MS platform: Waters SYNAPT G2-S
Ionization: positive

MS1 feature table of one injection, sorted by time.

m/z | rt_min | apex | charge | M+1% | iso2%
138.1026 | 11.47 | 1.0e3 | - | - | -
185.1145 | 11.47 | 1.0e3 | - | - | -
130.0653 | 11.47 | 8.4e2 | - | - | -
144.0810 | 11.47 | 7.2e2 | - | - | -
727.5435 | 11.47 | 7.0e2 | - | - | -
337.2337 | 11.47 | 3.7e2 | - | - | -
261.1088 | 11.55 | 1.4e3 | - | - | -
822.5597 | 11.55 | 1.4e3 | - | - | -
687.5645 | 11.55 | 1.3e3 | - | - | -
365.1347 | 11.55 | 1.1e3 | - | - | -
213.1097 | 11.55 | 1.1e3 | - | - | -
520.3499 | 11.55 | 1.0e3 | - | - | -
797.5332 | 11.55 | 9.8e2 | - | - | -
137.1074 | 11.55 | 9.1e2 | - | - | -
166.0973 | 11.55 | 7.9e2 | - | - | -
643.4103 | 11.55 | 7.9e2 | - | - | -
136.0214 | 11.55 | 7.2e2 | - | - | -
817.4969 | 11.55 | 6.1e2 | - | - | -
816.5732 | 11.55 | 5.5e2 | - | - | -
377.1175 | 11.55 | 4.8e2 | - | - | -
421.2310 | 11.55 | 4.4e2 | - | - | -
273.0935 | 11.61 | 1.1e3 | - | - | -
213.1457 | 11.61 | 8.9e2 | - | - | -
844.5438 | 11.61 | 8.5e2 | 1 | 66 | -
245.0986 | 11.61 | 8.5e2 | - | - | -
766.5223 | 11.61 | 7.6e2 | - | - | -
734.6365 | 11.61 | 6.1e2 | - | - | -
282.2202 | 11.61 | 5.8e2 | - | - | -
261.1305 | 11.61 | 5.8e2 | - | - | -
139.0864 | 11.61 | 4.6e2 | - | - | -
497.2763 | 11.67 | 8.7e2 | - | - | -
711.5561 | 11.67 | 8.5e2 | - | - | -
836.5296 | 11.67 | 8.2e2 | - | - | -
361.1459 | 11.67 | 8.0e2 | - | - | -
236.1662 | 11.67 | 7.8e2 | - | - | -
149.0820 | 11.67 | 5.5e2 | - | - | -
139.0979 | 11.67 | 4.1e2 | - | - | -
767.4580 | 11.75 | 5.7e2 | - | - | -
761.5728 | 11.75 | 4.5e2 | - | - | -
800.5204 | 11.81 | 1.7e3 | - | - | -
712.5754 | 11.81 | 1.1e3 | - | - | -
709.6350 | 11.81 | 1.1e3 | - | - | -
740.4839 | 11.81 | 4.5e2 | - | - | -
175.0979 | 11.81 | 3.3e2 | - | - | -
686.5530 | 11.88 | 1.2e3 | - | - | -
839.5419 | 11.88 | 7.6e2 | - | - | -
469.3253 | 11.88 | 7.4e2 | - | - | -
290.0744 | 11.88 | 5.9e2 | - | - | -
118.0862 | 11.88 | 4.2e2 | - | - | -
811.5946 | 11.94 | 1.6e3 | - | - | -
772.5772 | 11.94 | 9.5e2 | - | - | -
773.5845 | 11.94 | 9.4e2 | - | - | -
333.0930 | 11.94 | 7.3e2 | - | - | -
798.5592 | 11.94 | 6.9e2 | - | - | -
139.1226 | 11.94 | 4.6e2 | - | - | -
277.2147 | 11.94 | 4.5e2 | - | - | -
337.1026 | 11.94 | 4.2e2 | - | - | -
698.4350 | 11.94 | 3.7e2 | - | - | -
709.6268 | 12.02 | 1.7e3 | - | - | -
779.5309 | 12.02 | 1.4e3 | - | - | -
520.3552 | 12.02 | 1.3e3 | - | - | -
836.6068 | 12.02 | 1.3e3 | - | - | -
687.5592 | 12.02 | 9.7e2 | - | - | -
776.5184 | 12.02 | 8.3e2 | - | - | -
136.1118 | 12.02 | 7.4e2 | - | - | -
822.5222 | 12.02 | 6.6e2 | - | - | -
712.5934 | 12.02 | 6.0e2 | - | - | -
215.0884 | 12.02 | 5.8e2 | - | - | -
713.5802 | 12.02 | 5.5e2 | - | - | -
149.1071 | 12.02 | 4.2e2 | - | - | -
811.5149 | 12.02 | 3.9e2 | - | - | -
193.1308 | 12.02 | 3.9e2 | - | - | -
778.5390 | 12.08 | 1.9e3 | - | - | -
710.6377 | 12.08 | 1.7e3 | 1 | 46 | -
796.5351 | 12.08 | 1.3e3 | - | - | -
746.5707 | 12.08 | 8.6e2 | 1 | 38 | -
152.1180 | 12.08 | 6.2e2 | - | - | -
804.4934 | 12.08 | 5.7e2 | - | - | -
795.5654 | 12.08 | 5.0e2 | - | - | -
801.5275 | 12.08 | 4.5e2 | - | - | -
818.5836 | 12.14 | 9.3e2 | - | - | -
691.4838 | 12.14 | 6.6e2 | - | - | -
789.5175 | 12.14 | 6.0e2 | - | - | -
794.5398 | 12.14 | 5.9e2 | - | - | -
157.0837 | 12.14 | 4.7e2 | - | - | -
139.9880 | 12.14 | 4.6e2 | - | - | -
775.5667 | 12.14 | 4.3e2 | - | - | -
285.2026 | 12.14 | 4.0e2 | - | - | -
815.6121 | 12.14 | 3.8e2 | - | - | -
233.0780 | 12.22 | 1.1e3 | - | - | -
849.5434 | 12.22 | 8.1e2 | - | - | -
230.1415 | 12.22 | 7.3e2 | - | - | -
165.1137 | 12.22 | 5.8e2 | - | - | -
802.6023 | 12.22 | 5.6e2 | - | - | -
289.1251 | 12.22 | 4.5e2 | - | - | -
114.0911 | 12.22 | 4.1e2 | - | - | -
733.6547 | 12.22 | 3.6e2 | - | - | -
317.1193 | 12.28 | 1.5e3 | - | - | -
772.5860 | 12.28 | 1.2e3 | - | - | -
148.0867 | 12.28 | 1.0e3 | - | - | -
